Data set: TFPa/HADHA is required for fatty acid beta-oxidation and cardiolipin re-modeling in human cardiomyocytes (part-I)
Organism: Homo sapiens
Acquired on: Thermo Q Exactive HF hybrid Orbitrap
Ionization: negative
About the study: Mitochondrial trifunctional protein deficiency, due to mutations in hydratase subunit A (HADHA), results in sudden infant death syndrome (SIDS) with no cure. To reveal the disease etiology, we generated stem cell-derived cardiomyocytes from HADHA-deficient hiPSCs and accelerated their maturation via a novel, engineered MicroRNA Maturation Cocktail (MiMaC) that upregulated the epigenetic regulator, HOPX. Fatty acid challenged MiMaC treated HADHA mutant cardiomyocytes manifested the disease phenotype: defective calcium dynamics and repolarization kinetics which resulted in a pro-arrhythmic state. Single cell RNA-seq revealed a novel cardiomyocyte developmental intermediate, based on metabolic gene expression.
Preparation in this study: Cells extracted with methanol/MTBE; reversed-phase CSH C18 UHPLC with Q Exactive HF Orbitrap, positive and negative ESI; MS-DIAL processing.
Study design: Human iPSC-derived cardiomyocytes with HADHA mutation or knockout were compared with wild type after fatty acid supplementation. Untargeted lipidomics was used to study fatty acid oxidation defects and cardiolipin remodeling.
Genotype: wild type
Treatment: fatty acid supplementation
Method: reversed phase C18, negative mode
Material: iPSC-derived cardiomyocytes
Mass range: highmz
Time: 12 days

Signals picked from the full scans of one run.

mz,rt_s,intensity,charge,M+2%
1537.060,272,8.0e4,-,-
1557.027,272,4.7e4,-,-
1710.131,272,4.1e4,1,-
1734.135,272,3.4e4,1,-
1655.072,272,1.9e4,-,-
1579.986,272,1.9e4,-,-
1732.117,272,1.7e4,1,-
1621.042,272,9.3e4,-,-
1668.030,272,4.5e4,1,-
1758.132,272,2.6e4,1,79
1711.138,272,2.5e4,-,-
1690.013,272,2.3e4,1,-
1833.186,272,4.6e4,-,-
1709.128,272,3.6e4,-,-
1683.100,272,4.3e4,1,-
1810.199,272,9.3e4,1,65
1644.132,272,8.0e4,1,-
1565.059,272,6.0e4,-,-
1529.078,272,5.6e4,1,54
1736.146,272,2.0e4,1,-
1704.083,272,1.8e4,1,-
1620.039,273,9.3e4,-,-
1659.107,273,8.3e4,-,-
1640.102,273,7.9e4,-,-
1832.183,273,5.1e4,-,-
1681.094,273,4.3e4,-,-
1642.012,273,3.3e4,-,-
1864.241,273,3.2e4,1,61
1653.136,273,4.6e4,1,49
1619.016,273,3.3e4,-,-
1620.116,273,7.5e4,-,-
1682.094,273,4.1e4,-,-
1684.102,273,2.3e4,-,-
1602.086,273,3.5e4,1,-
1690.137,274,3.5e4,1,-
1666.054,274,2.2e4,-,-
1670.131,274,1.9e4,-,-
1608.131,274,1.2e5,1,51
1601.079,274,7.7e4,-,-
1579.096,274,4.0e4,-,-
1692.128,274,2.4e4,1,-
1524.030,274,2.0e4,-,-
1582.107,274,1.9e4,-,-
1708.122,274,1.9e4,-,-
1704.136,274,1.8e4,1,-
1628.061,274,3.2e4,-,-
1643.013,274,2.2e4,-,-
1706.118,274,2.2e4,-,-
1631.065,274,1.7e4,-,-
1227.758,274,1.1e5,1,30
1564.061,274,6.0e4,-,-
1580.095,274,3.2e4,-,-
1539.054,274,2.5e4,-,-
1707.122,274,2.4e4,-,-
1645.018,274,2.0e4,-,-
1550.050,275,1.3e5,1,42
1583.048,275,8.6e4,1,-
1287.780,275,5.0e4,1,31
1637.102,275,4.5e4,-,-
1605.026,275,3.2e4,1,-
1518.054,275,2.5e4,1,-
1630.053,275,2.4e4,-,-
1618.013,275,2.4e4,-,-
1633.067,275,2.0e4,-,-
1653.052,275,1.8e4,1,-
1525.033,275,1.7e4,1,101
1273.764,275,1.8e4,1,-
1277.811,275,7.9e4,1,34
1538.054,275,5.7e4,-,-
1581.107,275,2.0e4,-,-
1468.090,275,2.6e4,-,-
1534.049,275,1.9e4,-,-
1558.109,276,6.8e4,1,48
1521.106,276,3.4e4,-,-
1625.141,276,3.0e4,-,-
1529.132,276,1.2e5,1,43
1486.610,276,3.1e4,1,-
1501.119,276,2.5e4,-,-
1485.065,276,2.3e4,-,-
1386.936,276,2.9e4,1,59
1398.039,276,2.4e4,-,-
1439.063,276,1.9e4,-,-
1463.080,276,7.1e4,-,-
1839.401,276,5.8e4,1,58
1486.129,276,4.9e4,1,-
1826.908,276,3.0e4,-,-
1855.410,276,2.8e4,-,-
1833.892,276,2.5e4,-,-
1566.124,276,2.2e4,-,-
1628.156,276,2.1e4,1,55
1855.911,276,1.9e4,-,-
1474.613,276,1.8e4,-,-
1882.910,276,1.8e4,1,-
1797.897,277,1.2e5,2,-
1458.616,277,6.8e4,2,-
1525.118,277,5.0e4,-,-
1858.919,277,4.0e4,-,-
1796.903,277,3.6e4,-,-
1452.622,277,2.6e4,-,-
1846.403,277,2.6e4,1,-
1788.414,277,2.3e4,-,-
1870.905,277,2.0e4,-,-
1814.404,277,2.0e4,2,-
1875.400,277,1.9e4,-,-
1860.408,277,1.7e4,2,-
1874.901,277,1.7e4,-,-
1824.403,277,8.8e4,1,41
1471.618,277,6.9e4,2,-
1405.133,277,6.6e4,-,-
1837.903,277,6.5e4,1,77
1844.915,277,6.0e4,1,43
1857.427,277,5.3e4,-,-
1819.412,277,4.7e4,-,-
1830.906,277,3.8e4,1,-
1779.915,277,3.8e4,-,-
1884.415,277,3.5e4,1,48
1821.408,277,2.4e4,2,-
1415.060,277,2.1e4,1,39
1455.144,277,2.0e4,-,-
1461.620,277,1.9e4,-,-
1335.060,277,1.9e4,-,-
1714.370,277,1.8e4,-,-
1319.038,277,1.2e5,1,-
1844.416,277,9.0e4,-,-
1851.418,277,8.7e4,1,-
1851.915,277,6.6e4,1,-
1805.906,277,6.6e4,-,-
1785.401,277,6.4e4,2,-
1812.904,277,5.6e4,-,-
1856.927,277,5.5e4,-,-
1333.054,277,5.0e4,-,-
1831.407,277,4.0e4,2,-
1841.905,277,3.8e4,-,-
1433.604,277,3.8e4,2,-
1881.416,277,3.4e4,-,-
1820.912,277,3.4e4,1,-
1877.407,277,3.3e4,-,-
1390.111,277,3.2e4,-,-
1595.155,277,3.1e4,-,-
1713.869,277,2.9e4,-,-
1891.416,277,2.8e4,-,-
1833.396,277,2.6e4,-,-
1854.395,277,2.4e4,-,-
1792.891,277,2.3e4,1,-
1471.116,277,2.2e4,-,-
1870.402,277,2.1e4,-,-
1466.631,277,2.0e4,-,-
1807.405,277,1.9e4,-,-
1485.098,277,1.7e4,-,-
1828.907,277,3.9e4,-,-
1796.397,277,2.0e4,-,-
1435.621,277,1.8e4,-,-
1822.904,277,6.5e4,1,-
1457.142,277,3.0e4,-,-
1784.887,277,1.8e4,-,-
1835.412,278,7.0e4,-,-
1837.406,278,7.0e4,-,-
1778.399,278,5.5e4,-,-
1458.145,278,5.4e4,-,-
1425.608,278,5.3e4,-,-
1880.423,278,5.0e4,-,-
1464.366,278,3.5e4,1,-
1813.405,278,3.3e4,-,-
1871.408,278,3.1e4,-,-
1465.641,278,3.0e4,-,-
1776.890,278,2.7e4,-,-
1427.616,278,2.6e4,-,-
1453.620,278,2.5e4,-,-
1869.405,278,2.5e4,-,-
1892.413,278,2.3e4,-,-
1813.906,278,1.9e4,-,-
1829.407,278,4.3e4,1,-
1829.908,278,3.8e4,2,-
1848.914,278,3.7e4,2,-
1882.411,278,2.3e4,1,-
1815.429,278,1.2e5,-,-
1823.403,278,9.4e4,-,-
1836.412,278,8.7e4,-,-
1786.920,278,8.5e4,1,17
1842.417,278,7.9e4,2,-
1404.129,278,7.8e4,-,-
1426.112,278,7.6e4,2,-
1801.413,278,6.8e4,2,-
1777.392,278,6.1e4,-,-
1457.643,278,6.1e4,-,-
1777.893,278,5.9e4,1,-
1838.403,278,5.8e4,-,-
1779.412,278,5.7e4,1,-
1818.918,278,5.7e4,1,-
1787.418,278,5.4e4,-,-
1857.925,278,5.1e4,-,-
1858.423,278,4.6e4,1,-
1508.182,278,4.5e4,1,48
1464.648,278,4.3e4,-,-
1871.916,278,4.2e4,1,73
1827.908,278,4.2e4,-,-
1463.931,278,3.9e4,-,-
1834.907,278,3.8e4,-,-
1856.416,278,3.6e4,-,-
1391.113,278,3.3e4,1,-
